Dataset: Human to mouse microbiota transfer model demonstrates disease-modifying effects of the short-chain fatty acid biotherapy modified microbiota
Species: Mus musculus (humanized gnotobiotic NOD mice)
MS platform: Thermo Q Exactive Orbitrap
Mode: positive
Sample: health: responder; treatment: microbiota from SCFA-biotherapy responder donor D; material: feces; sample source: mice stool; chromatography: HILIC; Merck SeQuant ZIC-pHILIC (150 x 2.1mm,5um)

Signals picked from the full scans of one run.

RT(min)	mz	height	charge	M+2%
12.39	461.1748	1.3e6	-	-
12.40	203.0533	1.3e6	-	-
12.40	288.1918	1.0e6	-	-
12.40	245.1499	1.0e6	-	-
12.42	247.1407	3.3e6	-	-
12.43	207.0982	1.3e6	-	-
12.43	371.1451	1.2e6	-	-
12.45	425.2398	4.3e6	1	-
12.45	211.1060	4.1e6	-	-
12.45	174.0392	2.1e6	-	-
12.45	413.1552	2.0e6	-	-
12.45	291.1191	1.6e6	-	-
12.46	403.1832	5.0e6	1	-
12.46	148.0971	4.8e6	-	-
12.46	240.1234	3.5e6	-	-
12.46	258.1338	3.4e6	-	-
12.46	216.1235	1.9e6	-	-
12.46	230.0640	1.3e6	-	-
12.46	126.0916	1.0e6	-	-
12.48	214.0716	2.7e6	-	-
12.48	295.0924	1.0e6	-	-
12.48	300.1276	9.8e5	-	-
12.49	343.1624	3.0e6	-	-
12.49	116.0597	1.9e6	-	-
12.49	131.0819	1.9e6	-	-
12.49	253.1552	1.8e6	-	-
12.49	190.0715	1.3e6	-	-
12.51	152.0766	1.1e6	-	-
12.52	294.1192	3.9e6	-	-
12.52	314.1717	1.6e6	-	-
12.52	366.1308	1.3e6	-	-
12.52	369.1654	1.1e6	-	-
12.54	187.0583	1.8e6	-	-
12.54	271.1014	1.2e6	-	-
12.54	247.1656	1.1e6	-	-
12.54	370.1122	9.8e5	-	-
12.54	323.1608	9.6e5	-	-
12.56	268.0930	5.1e6	-	-
12.56	327.1161	3.7e6	-	-
12.56	407.1664	2.6e6	-	-
12.56	348.1928	2.2e6	-	-
12.56	305.0848	1.8e6	-	-
12.56	373.2096	1.4e6	-	-
12.56	157.0973	1.1e6	-	-
12.57	273.0020	2.3e6	-	-
12.57	168.9465	1.7e6	-	-
12.57	447.1716	1.0e6	-	-
12.57	494.2632	1.0e6	-	-
12.59	116.0553	4.9e6	-	-
12.59	244.1295	4.8e6	-	-
12.59	116.0366	2.3e6	-	-
12.59	427.2445	1.9e6	-	-
12.59	329.1835	1.3e6	-	-
12.59	353.1710	9.7e5	-	-
12.60	219.1344	3.7e6	-	-
12.60	362.1755	3.7e6	-	-
12.60	314.2078	2.6e6	-	-
12.60	316.1010	1.8e6	-	-
12.60	160.0349	1.1e6	-	-
12.60	341.1341	1.1e6	-	-
12.62	246.0376	2.0e6	-	-
12.62	379.1716	1.7e6	-	-
12.62	298.1150	1.6e6	-	-
12.62	312.1557	1.1e6	-	-
12.63	149.0876	1.1e6	-	-
12.63	354.0579	1.0e6	-	-
12.65	176.1285	3.7e6	-	-
12.65	200.0275	1.3e6	-	-
12.66	240.1344	3.0e6	-	-
12.66	224.0923	1.2e6	-	-
12.68	117.0682	4.2e6	-	-
12.68	196.0974	4.2e6	1	-
12.68	200.1763	3.9e6	-	-
12.68	224.0557	3.5e6	-	-
12.68	327.1582	3.5e6	-	-
12.68	292.1392	2.8e6	-	-
12.68	390.1873	2.6e6	-	-
12.68	380.1813	1.8e6	-	-
12.68	306.0813	1.8e6	-	-
12.68	247.0580	1.5e6	-	-
12.68	279.1012	1.3e6	-	-
12.68	366.1774	1.1e6	-	-
12.69	322.1879	4.9e6	1	-
12.69	229.1550	4.1e6	-	-
12.69	273.1447	4.1e6	-	-
12.69	138.0527	3.4e6	-	-
12.69	173.0925	2.7e6	-	-
12.69	259.0927	2.6e6	-	-
12.69	476.3295	1.4e6	-	-
12.69	217.1553	1.1e6	-	-
12.71	383.1545	1.9e6	-	-
12.71	318.2029	1.6e6	-	-
12.71	172.0721	1.4e6	-	-
12.71	331.1502	1.4e6	-	-
12.71	363.1768	1.1e6	-	-
12.71	244.0928	1.0e6	-	-
12.72	245.1135	2.6e6	-	-
12.72	421.1625	1.7e6	-	-
12.72	437.1273	1.5e6	-	-
12.72	411.2612	1.1e6	-	-
